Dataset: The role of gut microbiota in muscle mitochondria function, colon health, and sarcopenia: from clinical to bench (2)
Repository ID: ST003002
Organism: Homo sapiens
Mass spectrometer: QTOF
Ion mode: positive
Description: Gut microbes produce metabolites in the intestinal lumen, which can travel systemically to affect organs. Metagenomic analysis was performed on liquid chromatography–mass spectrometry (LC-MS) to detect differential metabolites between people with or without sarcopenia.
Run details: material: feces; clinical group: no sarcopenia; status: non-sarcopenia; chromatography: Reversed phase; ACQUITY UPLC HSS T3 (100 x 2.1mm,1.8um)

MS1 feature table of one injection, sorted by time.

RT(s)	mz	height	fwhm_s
141	172.1	3.3e2	7
141	311.2	3.3e2	5
141	191.1	1.1e3	3
141	323.2	8.7e2	3
141	218.1	7.9e2	3
141	323.2	6.5e2	8
141	150.1	5.7e2	3
141	295.1	4.6e2	5
141	109.0	3.5e2	3
141	151.1	3.3e2	3
141	250.1	2.9e2	5
141	342.2	2.9e2	3
141	164.1	2.6e2	3
141	137.1	2.6e2	2
142	183.1	1.2e3	3
142	209.1	7.3e2	4
142	158.0	3.8e2	2
142	289.9	2.9e2	15
142	256.2	1.5e3	3
142	251.1	4.7e2	3
142	310.2	4.4e2	9
142	245.2	4.0e2	5
142	252.1	3.3e2	6
142	126.0	3.2e2	3
142	265.1	2.7e2	3
143	133.1	7.2e2	2
143	159.1	4.5e2	3
143	268.2	1.7e3	3
143	290.1	7.2e2	3
143	89.1	6.4e2	2
143	141.0	4.8e2	10
143	130.1	4.3e2	7
143	223.1	4.3e2	5
143	225.1	2.7e2	6
144	72.1	8.0e2	6
144	213.1	5.0e2	17
144	87.0	3.5e2	15
144	160.1	7.9e2	8
144	132.1	3.7e2	6
144	177.1	3.1e2	3
144	281.1	3.0e2	5
145	171.0	7.6e2	3
145	153.1	7.3e2	11
145	115.1	6.1e2	3
145	325.2	5.6e2	5
145	223.1	5.5e2	3
145	69.1	4.8e2	3
145	246.0	4.7e2	2
145	212.1	4.1e2	9
145	152.1	7.9e2	3
145	313.2	6.3e2	4
145	233.1	5.1e2	3
145	209.1	5.0e2	5
145	165.1	3.1e2	8
145	389.2	2.9e2	2
146	119.1	7.4e2	3
146	296.2	6.9e2	4
146	337.2	6.4e2	2
146	214.1	5.8e2	10
146	169.1	4.8e2	12
146	196.1	4.7e2	2
146	118.1	4.6e2	4
146	314.2	2.9e2	2
146	211.1	6.2e2	10
146	91.1	5.1e2	20
146	97.1	4.3e2	9
146	72.1	4.2e2	3
146	279.1	3.7e2	5
146	298.1	3.3e2	2
146	452.2	2.8e2	2
146	194.1	2.7e2	3
147	279.2	9.0e2	3
147	153.1	6.6e2	6
147	247.1	4.5e2	3
147	234.1	4.0e2	7
147	127.1	2.9e2	2
147	252.2	2.5e2	3
147	271.1	1.8e3	3
147	293.1	1.3e3	2
147	203.2	9.3e2	10
147	213.1	4.9e2	8
148	187.1	9.3e2	5
148	113.0	1.2e3	3
148	125.0	4.3e2	9
148	130.1	2.8e2	2
149	181.1	1.0e3	3
149	220.1	9.3e2	4
149	321.2	8.6e2	5
149	268.2	6.0e2	3
149	141.0	4.8e2	16
149	86.1	1.3e3	8
149	192.1	1.2e3	5
149	307.2	8.5e2	2
149	226.1	4.9e2	6
149	195.1	4.7e2	16
149	136.1	3.8e2	9
149	202.1	3.0e2	2
149	459.1	2.8e2	4
150	126.1	7.1e2	2
150	295.2	6.2e2	4
150	170.2	4.3e2	2
150	269.1	6.9e2	4
150	385.1	6.4e2	3
150	102.1	4.4e2	8
151	250.1	7.3e2	3
151	142.1	3.4e2	3
151	217.1	3.4e2	4
151	136.9	3.2e2	3
152	174.1	5.8e2	3
152	222.1	4.3e2	3
152	127.1	3.3e2	11
152	322.2	4.1e2	3
153	143.0	8.6e2	5
153	183.1	5.1e2	22
153	95.1	4.5e2	3
153	373.2	4.4e2	6
153	126.0	4.1e2	17
153	112.1	2.9e2	2
153	212.1	2.9e2	2
153	283.1	2.9e2	8
153	224.1	2.5e2	3
153	265.2	1.7e3	3
153	264.2	1.5e3	3
153	160.1	6.6e2	17
153	331.2	6.0e2	4
153	195.1	5.8e2	12
153	120.1	5.1e2	5
153	455.2	3.4e2	4
154	196.1	1.1e3	7
154	197.1	4.3e2	3
154	199.1	4.0e2	34
154	229.1	1.2e3	2
154	322.2	6.4e2	2
154	97.0	3.1e2	4
154	273.0	3.0e2	6
154	209.1	3.0e2	2
154	290.0	2.8e2	9
155	153.1	8.2e2	7
155	178.1	2.5e2	3
155	84.1	1.4e3	5
155	156.1	7.5e2	3
155	211.1	6.9e2	4
155	326.0	6.7e2	4
155	217.2	5.7e2	4
155	202.1	4.0e2	4
155	240.1	3.1e2	4
155	350.2	2.6e2	3
156	245.2	1.8e3	2
156	316.2	7.3e2	4
156	285.1	4.8e2	9
156	301.2	3.9e2	3
156	328.2	3.7e2	11
156	110.1	3.1e2	3
156	251.1	6.3e2	18
156	165.1	5.4e2	3
156	191.0	3.3e2	8
156	102.1	3.0e2	2
156	326.2	2.7e2	2
157	114.1	1.4e3	4
157	314.2	1.3e3	3
157	297.2	8.5e2	3
157	71.0	5.9e2	34
157	335.1	4.9e2	2
157	141.1	3.4e2	4
157	267.1	2.7e2	4
157	136.9	2.6e2	3
158	86.1	1.1e3	3
158	333.2	7.3e2	3
158	87.0	3.5e2	28
158	227.1	3.3e2	9
158	155.1	3.0e2	8
158	285.1	1.6e3	3
158	307.2	1.5e3	2
158	241.1	4.6e2	42
158	269.1	4.4e2	7
158	358.2	3.7e2	5
158	249.1	3.6e2	3
158	295.1	3.5e2	4
158	154.0	2.8e2	3
158	293.1	2.7e2	3
158	72.1	2.6e2	3
159	210.1	1.1e3	2
159	187.2	6.5e2	2
159	176.1	3.1e2	2
159	269.1	2.6e2	3
159	327.2	1.5e3	2
159	236.1	1.2e3	3
159	374.2	9.0e2	4
159	391.2	8.3e2	4
160	246.1	7.8e2	3
160	89.1	5.3e2	2
160	295.2	3.8e2	3
160	239.1	3.5e2	5
160	252.2	9.8e2	2
160	138.1	6.1e2	9
160	133.1	4.0e2	3
160	125.0	4.0e2	31
161	174.1	1.0e3	4
161	248.1	8.8e2	3
161	132.1	4.9e2	6
